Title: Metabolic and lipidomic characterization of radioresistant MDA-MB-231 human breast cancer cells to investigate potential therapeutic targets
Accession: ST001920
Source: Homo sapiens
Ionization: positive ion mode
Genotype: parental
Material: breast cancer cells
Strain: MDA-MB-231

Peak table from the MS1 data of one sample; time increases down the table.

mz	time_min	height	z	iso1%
576.6	1.48	3.0e4	-	-
809.5	1.48	2.3e4	-	-
579.7	1.48	2.2e4	-	-
686.9	1.48	1.7e4	-	-
825.8	1.48	1.7e4	-	-
804.8	1.48	3.4e4	1	43
810.6	1.48	3.1e4	-	-
985.4	1.48	2.8e4	-	-
592.8	1.48	2.7e4	-	-
612.2	1.48	2.2e4	-	-
578.2	1.48	2.7e4	-	-
704.5	1.48	2.3e4	-	-
706.9	1.48	1.9e4	-	-
1015.7	1.48	1.9e4	-	-
735.7	1.48	1.8e4	-	-
575.8	1.48	1.8e4	-	-
670.9	1.48	1.8e4	-	-
897.8	1.48	1.9e4	-	-
641.2	1.48	1.8e4	-	-
793.4	1.48	1.7e4	-	-
702.5	1.48	1.7e4	-	-
611.5	1.48	1.6e4	-	-
703.5	1.49	2.8e4	-	-
508.6	1.49	2.7e4	-	-
985.1	1.49	2.6e4	-	-
768.5	1.49	2.6e4	-	-
1039.8	1.49	2.1e4	-	-
680.2	1.49	1.8e4	-	-
824.4	1.49	1.8e4	-	-
730.5	1.49	1.7e4	-	-
684.8	1.49	1.7e4	-	-
1036.7	1.49	2.7e4	-	-
1033.1	1.49	2.0e4	-	-
612.9	1.49	2.0e4	-	-
704.2	1.49	1.9e4	-	-
676.4	1.49	1.9e4	-	-
565.1	1.49	1.9e4	-	-
522.5	1.49	1.8e4	-	-
763.3	1.49	1.8e4	-	-
835.3	1.49	1.9e4	-	-
